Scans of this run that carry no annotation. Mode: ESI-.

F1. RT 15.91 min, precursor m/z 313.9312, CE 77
56.3372 <10>, 61.9884 <100>, 104.8023 <11>, 129.9250 <12>, 153.6452 <11>, 214.3802 <10>
214.8172 <10>

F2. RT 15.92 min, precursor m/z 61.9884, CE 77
45.9935 <6>, 61.9885 <100>

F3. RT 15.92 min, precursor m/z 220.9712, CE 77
76.9702 <63>, 129.0872 <41>, 178.9847 <100>

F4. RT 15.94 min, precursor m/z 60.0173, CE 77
60.0173 <100>

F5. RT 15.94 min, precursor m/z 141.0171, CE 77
59.0139 <100>

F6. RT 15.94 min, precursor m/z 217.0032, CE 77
59.0139 <100>, 129.8319 <5>, 174.9930 <28>, 217.0033 <11>

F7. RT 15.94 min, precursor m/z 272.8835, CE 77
99.9260 <52>, 116.9286 <100>, 126.1244 <5>, 272.8845 <11>

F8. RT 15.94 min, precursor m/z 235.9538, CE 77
50.3464 <41>, 59.0140 <100>, 128.3376 <42>, 230.4799 <47>

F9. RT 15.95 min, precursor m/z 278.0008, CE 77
61.9887 <100>, 85.8348 <43>, 103.5787 <45>, 113.1058 <42>, 138.6838 <49>, 143.8152 <44>
169.2833 <50>

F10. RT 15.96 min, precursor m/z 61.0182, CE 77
60.9932 <1>, 61.0182 <100>

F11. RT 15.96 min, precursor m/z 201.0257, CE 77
59.0139 <100>, 66.4114 <4>, 104.4344 <4>, 137.0973 <5>, 157.0365 <6>

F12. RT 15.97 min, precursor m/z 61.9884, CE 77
45.9935 <7>, 61.9885 <100>

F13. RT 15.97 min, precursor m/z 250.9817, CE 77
53.0413 <87>, 62.9092 <100>, 142.0391 <99>

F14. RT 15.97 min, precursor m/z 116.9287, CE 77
73.0295 <10>, 99.9260 <40>, 116.9287 <100>

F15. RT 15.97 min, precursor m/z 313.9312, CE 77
61.4074 <9>, 61.9884 <100>, 139.5566 <8>, 208.5500 <9>

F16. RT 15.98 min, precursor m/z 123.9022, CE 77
54.2649 <6>, 73.6516 <6>, 123.9024 <100>

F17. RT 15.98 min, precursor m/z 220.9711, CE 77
52.7518 <41>, 101.2454 <42>, 112.7441 <38>, 178.9858 <100>, 189.5173 <40>

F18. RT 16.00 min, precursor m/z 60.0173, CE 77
60.0173 <100>

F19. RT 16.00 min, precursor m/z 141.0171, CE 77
59.0140 <100>

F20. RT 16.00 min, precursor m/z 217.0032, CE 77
50.6450 <6>, 53.3131 <6>, 59.0139 <100>, 65.4343 <5>, 69.5398 <5>, 174.9921 <30>
217.0031 <9>

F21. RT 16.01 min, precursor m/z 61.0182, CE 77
60.9933 <1>, 61.0182 <100>

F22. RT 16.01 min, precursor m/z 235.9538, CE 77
59.0140 <100>, 61.9883 <51>, 75.9896 <44>, 101.1342 <46>, 215.9830 <47>, 226.9449 <49>
229.7656 <46>

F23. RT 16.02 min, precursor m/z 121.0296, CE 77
63.9970 <16>, 121.0296 <100>

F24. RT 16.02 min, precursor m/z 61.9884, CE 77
45.9935 <6>, 61.9885 <100>

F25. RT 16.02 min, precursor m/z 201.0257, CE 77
56.0096 <3>, 59.0139 <100>, 157.0362 <7>, 201.0256 <7>

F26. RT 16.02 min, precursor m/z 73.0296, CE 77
72.9932 <6>, 73.0297 <100>

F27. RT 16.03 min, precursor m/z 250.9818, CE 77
57.0207 <100>, 79.3346 <94>, 101.9125 <91>, 196.9951 <99>

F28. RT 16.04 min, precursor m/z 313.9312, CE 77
50.5215 <14>, 61.5547 <12>, 61.9884 <100>, 67.7293 <12>, 121.0056 <12>, 137.3918 <11>
148.0842 <14>, 233.3591 <12>

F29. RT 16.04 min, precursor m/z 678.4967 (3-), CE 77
151.9085 <100>, 163.3278 <97>, 184.3154 <98>, 186.3631 <96>, 186.9439 <78>, 280.5005 <85>
313.7112 <84>, 354.6848 <81>, 371.9318 <91>, 1197.9272 <83>

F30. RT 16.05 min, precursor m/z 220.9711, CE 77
76.9701 <63>, 178.9835 <100>

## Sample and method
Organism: Escherichia coli
Mass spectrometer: Thermo Orbitrap Exploris 240
Sample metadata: treatment: untreated growth control; strain: clinical isolate; material: bacterial cell pellet; time: 4 h
Title: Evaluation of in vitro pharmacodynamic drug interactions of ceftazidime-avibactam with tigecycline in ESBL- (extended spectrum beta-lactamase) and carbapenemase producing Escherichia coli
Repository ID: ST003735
